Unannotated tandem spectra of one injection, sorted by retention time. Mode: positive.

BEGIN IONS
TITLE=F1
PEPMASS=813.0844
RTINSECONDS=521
99.0792 474
117.0905 999
137.1098 273
175.1309 431
184.0757 460
186.1245 467
215.1457 481
337.1052 755
360.2523 266
371.2168 331
496.3360 295
727.5012 288
796.5615 302
796.6703 295
809.5623 309
810.6018 273
811.5552 280
813.0913 985
END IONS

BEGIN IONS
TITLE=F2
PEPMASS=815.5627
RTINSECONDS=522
117.0914 52
175.1316 48
184.0759 19
215.1465 22
233.1663 27
244.1652 28
273.1853 28
286.8434 16
291.2251 26
313.1980 19
337.1070 42
338.1073 19
371.2338 16
812.5529 17
813.0195 18
813.0844 148
813.5860 255
815.5602 999
END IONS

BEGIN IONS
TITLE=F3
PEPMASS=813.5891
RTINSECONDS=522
81.0324 204
101.0976 151
115.0628 155
117.0927 310
175.1322 182
244.1604 329
255.1654 148
291.2188 193
337.0993 382
563.3779 159
621.4172 227
622.4530 155
640.5554 151
727.9779 163
793.5721 151
811.6105 170
812.0862 178
813.5814 999
END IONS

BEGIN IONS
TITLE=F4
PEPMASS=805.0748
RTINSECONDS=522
81.0317 135
99.0814 293
117.0906 999
157.1242 141
175.1289 551
186.1181 235
203.0411 123
215.1412 445
224.1770 121
233.1774 321
244.1648 388
291.2153 138
313.1982 215
317.8908 126
337.1070 109
407.3009 155
711.4193 115
745.4874 112
END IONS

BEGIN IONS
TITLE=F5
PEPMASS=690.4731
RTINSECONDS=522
87.0440 95
99.0815 57
117.0937 115
190.9042 87
200.1286 46
206.1406 75
208.9228 69
216.1687 53
235.1572 39
264.1852 102
337.1177 54
457.2940 42
669.4547 45
679.4700 39
686.9594 53
687.9949 149
688.5048 127
690.4728 999
END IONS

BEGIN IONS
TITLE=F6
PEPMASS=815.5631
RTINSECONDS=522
81.0340 12
117.0901 46
175.1310 50
215.1449 16
233.1755 33
242.2808 11
273.1868 35
302.2111 16
337.1051 29
429.2831 11
725.9103 12
805.0802 25
812.0618 16
812.5801 17
813.0818 188
813.5866 214
813.9053 17
815.5624 999
END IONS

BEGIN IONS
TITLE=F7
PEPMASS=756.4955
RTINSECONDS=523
81.0299 41
87.0444 241
117.0926 46
184.0708 68
258.1646 35
316.2030 31
337.1039 144
365.1325 31
717.4882 29
733.4796 47
733.9901 33
734.4909 57
752.2556 42
753.9057 32
754.0127 322
754.5192 274
754.8497 60
756.4929 999
END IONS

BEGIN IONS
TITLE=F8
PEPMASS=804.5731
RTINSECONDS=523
87.0438 155
101.0959 121
115.0742 129
117.0908 999
131.0342 129
175.1380 330
186.1255 220
215.1477 343
233.1755 249
244.1666 299
273.1873 357
291.2173 150
331.2220 129
447.2910 160
505.3614 160
745.1754 270
802.5410 121
802.8734 157
END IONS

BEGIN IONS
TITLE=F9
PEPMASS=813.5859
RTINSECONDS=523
81.0334 104
87.0441 173
117.0913 193
175.1326 130
186.1217 157
233.1812 128
244.1655 193
255.1530 100
273.1879 155
313.1942 148
337.1053 220
661.4523 100
727.9795 106
792.7764 94
804.5762 177
811.4624 102
811.6000 98
813.5888 999
END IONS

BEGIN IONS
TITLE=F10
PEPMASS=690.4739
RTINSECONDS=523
87.0453 34
99.0824 41
157.1193 102
177.1171 33
203.1227 32
215.1625 37
233.1666 39
244.1659 39
264.1859 51
265.1855 34
293.2044 41
316.2061 51
337.1107 43
669.4490 34
679.4741 43
687.9941 146
688.4916 135
690.4726 999
END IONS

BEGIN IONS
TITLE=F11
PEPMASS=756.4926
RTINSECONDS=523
87.0449 165
184.0772 19
197.1156 17
200.1230 40
203.1283 24
229.1371 23
258.1709 16
337.1059 30
445.2279 16
733.4868 21
734.0102 23
734.4910 15
753.6444 16
753.9432 33
754.0139 300
754.1526 18
754.5175 283
756.4941 999
END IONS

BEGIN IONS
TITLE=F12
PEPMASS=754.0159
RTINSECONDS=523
81.0311 57
87.0443 706
97.0060 66
145.0875 110
184.0791 61
203.1315 135
229.1378 92
258.1653 113
337.1042 160
338.1065 82
345.2410 59
365.1391 102
707.4748 74
733.4834 94
733.9847 114
751.5582 82
751.5897 86
754.0162 999
END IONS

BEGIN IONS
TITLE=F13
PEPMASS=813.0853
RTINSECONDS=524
87.0430 78
99.0803 173
117.0920 372
131.0354 87
157.1243 112
175.1352 155
177.1237 82
233.1744 168
247.8305 95
265.2974 78
302.2114 197
313.1944 129
383.2527 82
727.9654 94
804.5827 86
805.0632 89
810.6039 131
813.0850 999
END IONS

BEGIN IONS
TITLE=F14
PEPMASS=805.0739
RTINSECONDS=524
115.0743 231
117.0903 999
157.1227 150
175.1334 481
186.1245 385
215.1481 503
233.1753 377
234.1824 111
244.1631 366
273.1856 293
291.2093 126
302.2079 199
331.2200 197
337.1097 156
429.2774 171
485.3102 107
745.1902 231
745.5161 141
END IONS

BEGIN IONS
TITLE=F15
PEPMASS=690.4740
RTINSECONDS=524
157.1224 108
175.1271 30
206.1346 57
221.1572 26
233.1798 32
258.1714 61
261.1602 25
264.1878 63
293.2213 28
331.2069 30
337.1129 33
487.3235 25
680.5034 33
686.7930 35
687.4906 32
687.9985 123
688.4995 123
690.4737 999
END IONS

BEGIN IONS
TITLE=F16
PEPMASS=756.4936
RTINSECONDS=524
87.0447 149
99.0782 20
117.0905 24
185.1159 21
200.1222 19
229.1418 34
233.1740 31
258.1592 20
287.1875 17
316.2090 24
337.1033 51
704.9841 21
733.4918 21
733.9785 21
753.9272 18
754.0144 323
754.5197 355
756.4957 999
END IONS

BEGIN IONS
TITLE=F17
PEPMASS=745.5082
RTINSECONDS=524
81.0312 132
87.0440 492
99.0841 96
101.0950 103
115.0773 84
117.0909 196
175.1328 109
229.1441 140
233.1766 109
267.1776 76
344.9013 90
438.2859 82
564.3839 84
737.5049 120
743.1941 178
743.5192 211
743.8619 93
745.5143 999
END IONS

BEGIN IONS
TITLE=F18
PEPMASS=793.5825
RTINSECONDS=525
83.0875 100
87.0415 131
115.0736 134
117.0920 556
118.0937 127
132.0852 93
157.1222 100
175.1334 999
176.1422 115
204.1546 134
233.1734 477
286.1816 93
291.2318 146
337.1069 193
349.2571 119
365.1400 89
747.4926 117
756.4910 100
END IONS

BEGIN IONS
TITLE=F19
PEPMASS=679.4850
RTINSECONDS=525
81.0306 34
99.0798 58
115.0741 32
157.1224 56
175.1350 32
206.1386 54
233.1754 33
337.1029 351
338.1057 92
339.1057 24
365.1357 999
366.1397 299
367.1411 23
538.5052 26
631.4054 24
675.9557 40
676.4606 34
677.4078 101
END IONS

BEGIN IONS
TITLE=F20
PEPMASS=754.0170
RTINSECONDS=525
81.0319 81
87.0440 522
88.0455 60
117.0897 49
200.1202 115
203.1264 147
229.1440 87
233.1783 70
287.1866 123
291.2189 50
316.7080 52
337.1100 124
698.5087 53
733.4867 130
733.9961 131
751.5345 143
752.0533 125
754.0201 999
END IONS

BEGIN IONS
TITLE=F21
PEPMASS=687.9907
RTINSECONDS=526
87.0426 559
97.0072 345
157.1258 559
166.1259 523
175.1302 380
206.1419 892
322.2414 345
337.1024 785
338.2619 488
487.3308 416
526.7563 440
621.4136 345
645.4775 392
649.4571 416
678.2902 369
684.4084 345
685.4425 999
687.9854 571
END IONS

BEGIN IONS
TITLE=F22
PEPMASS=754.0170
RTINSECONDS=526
87.0442 490
145.0877 65
175.1347 139
200.1154 65
203.1282 122
229.1389 162
277.1498 49
337.1049 164
341.1967 62
487.3125 52
708.4897 56
733.5028 87
733.9982 90
750.1609 63
751.4957 50
751.5436 225
752.0486 116
754.0167 999
END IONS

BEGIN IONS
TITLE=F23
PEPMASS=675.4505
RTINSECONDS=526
99.0805 54
117.0915 35
235.1626 44
281.1549 23
291.2153 25
337.1053 395
338.1049 57
365.0610 27
365.1358 999
366.1392 142
443.2720 26
524.3356 29
652.4482 43
652.9478 27
672.4652 25
672.9711 109
673.4805 96
675.4517 318
END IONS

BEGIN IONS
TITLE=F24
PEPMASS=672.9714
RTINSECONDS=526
81.0309 240
87.0445 298
157.1240 631
245.0901 199
268.2726 216
273.2133 216
280.2700 205
337.1077 461
365.1370 199
471.3326 257
617.2528 199
669.4262 999
669.9388 602
670.4289 532
670.4759 473
670.6313 473
670.9631 415
671.4534 380
END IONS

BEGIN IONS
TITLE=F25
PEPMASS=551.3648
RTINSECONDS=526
85.0994 545
133.0896 726
145.0898 490
147.0524 563
237.2160 563
247.8292 581
265.2501 509
280.2541 509
282.2772 999
286.2095 490
295.2727 745
298.3411 890
315.2937 490
337.1071 726
339.1113 636
345.7043 618
371.2455 618
493.5431 545
END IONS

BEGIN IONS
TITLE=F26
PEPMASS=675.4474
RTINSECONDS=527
87.0440 34
117.0909 37
157.1224 65
175.1284 43
206.1389 42
235.1611 66
293.1953 25
309.2965 27
313.1944 34
337.1040 411
338.1049 77
361.2436 30
365.1360 999
366.1387 79
672.4380 27
672.9744 221
673.4681 126
675.4515 756
END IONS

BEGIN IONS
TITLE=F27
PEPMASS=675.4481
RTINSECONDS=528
99.0797 52
117.0915 37
157.1207 75
158.1250 25
206.1469 44
233.0744 32
235.1587 52
279.1579 30
337.0457 31
337.1039 466
338.1048 63
365.1353 991
366.1402 191
672.4442 62
672.9741 286
673.3927 35
673.4680 232
675.4497 999
END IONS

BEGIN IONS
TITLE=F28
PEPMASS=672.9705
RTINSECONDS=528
81.0324 324
87.0446 451
99.0790 245
157.1196 232
206.1348 232
295.1974 307
337.1067 648
365.1398 263
513.1245 232
651.6290 259
652.4360 219
669.4287 670
669.6254 202
669.9366 767
670.4592 315
670.4830 324
670.9533 228
672.9775 999
END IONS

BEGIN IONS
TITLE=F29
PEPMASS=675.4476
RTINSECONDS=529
117.0924 32
139.0704 30
157.1250 207
177.1185 72
206.1405 64
261.8395 31
293.1917 31
313.1992 43
337.1057 420
338.1009 37
365.1361 999
366.1380 122
429.2845 38
631.4039 41
672.4228 30
672.9703 295
673.4662 220
675.4490 836
END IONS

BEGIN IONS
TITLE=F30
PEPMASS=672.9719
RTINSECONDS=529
117.0763 153
157.1235 342
206.1396 205
233.1786 254
235.1604 177
267.9308 145
342.7810 153
365.1339 185
566.5449 161
583.4020 145
669.4379 584
669.6321 234
669.9317 999
670.4437 423
670.5292 205
670.9772 278
671.4555 644
672.9717 834
END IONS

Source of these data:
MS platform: maXis
Run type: blank
Data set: Danone fermentation study
